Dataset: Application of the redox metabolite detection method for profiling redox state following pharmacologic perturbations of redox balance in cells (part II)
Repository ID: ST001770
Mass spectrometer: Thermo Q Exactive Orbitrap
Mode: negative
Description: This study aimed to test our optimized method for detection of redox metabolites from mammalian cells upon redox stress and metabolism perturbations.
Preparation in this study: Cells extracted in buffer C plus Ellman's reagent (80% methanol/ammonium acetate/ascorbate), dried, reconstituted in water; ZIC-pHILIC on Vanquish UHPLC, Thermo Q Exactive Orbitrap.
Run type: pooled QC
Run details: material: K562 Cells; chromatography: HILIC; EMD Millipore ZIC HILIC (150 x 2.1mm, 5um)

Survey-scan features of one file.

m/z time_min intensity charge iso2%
100.040 18.26 3.2e4 - -
123.902 18.26 2.5e4 - -
162.960 18.30 1.7e5 - -
145.123 18.30 2.9e4 - -
153.092 18.30 2.3e4 - -
181.959 18.33 2.6e4 - -
123.009 18.33 2.3e4 - -
156.908 18.41 1.3e5 - -
158.909 18.41 4.6e4 - -
109.041 18.41 2.9e4 - -
277.145 18.41 2.6e4 - -
300.917 18.44 3.4e4 - -
127.004 18.44 3.1e4 - -
298.941 18.44 2.5e4 - -
157.909 18.48 3.4e4 - -
262.908 18.52 1.1e5 - -
160.910 18.52 4.1e4 - -
300.905 18.55 2.2e4 - -
83.014 18.59 2.3e4 - -
244.906 18.63 3.5e4 - -
154.087 18.63 3.2e4 - -
154.972 18.63 2.4e4 - -
80.965 18.66 1.6e5 - -
340.898 18.66 2.4e4 - -
176.028 18.66 2.3e4 - -
155.072 18.66 2.2e4 - -
124.040 18.70 4.7e4 - -
131.035 18.70 4.1e4 - -
166.015 18.70 2.7e4 - -
76.991 18.70 2.7e4 - -
159.066 18.70 2.4e4 - -
114.952 18.70 2.3e4 - -
207.103 18.70 2.2e4 - -
286.923 18.74 7.3e4 - -
234.945 18.74 5.1e4 - -
288.887 18.74 4.3e4 - -
333.880 18.74 3.5e4 - -
169.087 18.74 3.3e4 - -
316.894 18.74 3.1e4 - -
112.986 18.74 2.6e4 - -
223.134 18.74 2.5e4 - -
308.883 18.74 2.5e4 - -
328.880 18.77 1.3e5 - -
300.894 18.77 3.9e4 - -
312.011 18.77 2.7e4 - -
259.919 18.77 2.2e4 - -
248.928 18.79 3.3e4 - -
378.874 18.79 2.6e4 - -
246.930 18.81 2.1e5 - -
418.866 18.81 1.0e5 - -
394.851 18.81 9.8e4 - -
312.902 18.81 9.2e4 1 -
264.908 18.81 7.2e4 - -
310.878 18.81 4.4e4 - -
458.859 18.81 4.0e4 - -
116.072 18.81 3.2e4 - -
240.950 18.81 2.9e4 - -
306.897 18.81 2.4e4 - -
361.865 18.81 2.4e4 - -
393.853 18.81 2.3e4 - -
198.005 18.81 2.2e4 - -
353.876 18.83 2.5e4 - -
456.834 18.83 2.3e4 - -
352.895 18.85 1.1e5 - -
303.903 18.85 1.1e5 2 -
336.889 18.85 1.0e5 - -
434.844 18.85 9.7e4 - -
306.922 18.85 9.6e4 - -
200.957 18.85 9.4e4 - -
524.831 18.85 5.8e4 - -
304.901 18.85 4.9e4 - -
500.815 18.85 4.1e4 - -
330.881 18.85 3.4e4 - -
350.870 18.85 3.1e4 - -
366.887 18.85 3.0e4 - -
540.808 18.85 2.6e4 - -
340.909 18.85 2.6e4 - -
239.929 18.85 2.6e4 - -
88.040 18.85 2.5e4 - -
354.892 18.85 2.3e4 - -
280.898 18.85 2.3e4 - -
249.171 18.85 2.2e4 - -
390.372 18.85 2.2e4 2 -
484.837 18.85 2.2e4 - -
93.019 18.85 2.1e4 - -
250.921 18.86 6.1e4 - -
606.780 18.86 3.3e4 - -
323.883 18.86 2.8e4 - -
291.895 18.88 1.5e5 - -
356.885 18.88 1.3e5 1 -
344.878 18.88 1.0e5 - -
364.874 18.88 9.7e4 - -
417.855 18.88 8.3e4 - -
478.858 18.88 7.9e4 - -
397.860 18.88 7.8e4 - -
311.891 18.88 7.4e4 - -
654.784 18.88 6.0e4 - -
450.842 18.88 5.7e4 - -
370.873 18.88 5.7e4 - -
436.845 18.88 4.8e4 - -
